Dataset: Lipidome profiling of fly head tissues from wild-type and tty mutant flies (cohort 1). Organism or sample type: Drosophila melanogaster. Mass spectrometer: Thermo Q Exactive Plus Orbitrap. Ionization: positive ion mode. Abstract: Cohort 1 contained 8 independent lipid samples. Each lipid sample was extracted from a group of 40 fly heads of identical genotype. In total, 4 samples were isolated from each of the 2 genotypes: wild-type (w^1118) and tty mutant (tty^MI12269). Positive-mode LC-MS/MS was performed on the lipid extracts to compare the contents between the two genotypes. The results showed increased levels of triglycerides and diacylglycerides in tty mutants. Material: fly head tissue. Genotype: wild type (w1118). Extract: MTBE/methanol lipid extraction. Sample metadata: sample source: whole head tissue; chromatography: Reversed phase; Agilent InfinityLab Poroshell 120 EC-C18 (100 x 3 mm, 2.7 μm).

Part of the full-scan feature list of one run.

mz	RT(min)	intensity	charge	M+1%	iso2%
842.663	14.50	2.4e5	-	-	-
738.625	14.50	2.1e5	-	-	-
789.547	14.50	1.5e5	-	-	-
676.551	14.50	9.8e4	-	-	-
686.536	14.50	8.9e4	-	-	-
620.597	14.50	7.4e4	-	-	-
794.651	14.50	6.7e4	-	-	-
450.333	14.50	6.2e4	-	-	-
393.297	14.50	5.7e4	-	-	-
800.616	14.51	3.6e5	-	-	-
601.522	14.51	3.1e5	-	-	-
325.274	14.51	1.8e5	-	-	-
859.726	14.51	1.8e5	-	-	-
784.656	14.51	1.2e5	-	-	-
789.898	14.51	8.4e4	-	-	-
713.613	14.51	8.2e4	-	-	-
956.768	14.51	7.2e4	-	-	-
510.525	14.51	6.9e4	-	-	-
688.491	14.51	6.1e4	-	-	-
618.590	14.51	5.7e4	-	-	-
316.321	14.51	5.3e4	-	-	-
787.531	14.51	5.3e4	-	-	-
597.937	14.51	5.1e4	-	-	-
754.656	14.52	3.5e5	1	50	-
631.491	14.52	1.8e5	1	48	-
607.530	14.52	1.7e5	-	-	-
363.228	14.52	8.8e4	-	-	-
570.583	14.52	7.2e4	-	-	-
784.512	14.52	6.5e4	-	-	-
680.619	14.52	6.0e4	-	-	-
460.363	14.52	2.2e5	-	-	-
653.583	14.52	9.8e4	-	-	-
992.804	14.52	9.1e4	1	81	-
648.629	14.52	6.8e4	-	-	-
444.405	14.52	6.6e4	-	-	-
684.614	14.52	5.3e4	-	-	-
596.599	14.53	4.8e5	1	39	-
654.568	14.53	3.9e5	-	-	-
696.650	14.53	3.2e5	1	55	-
668.619	14.53	2.0e5	-	-	-
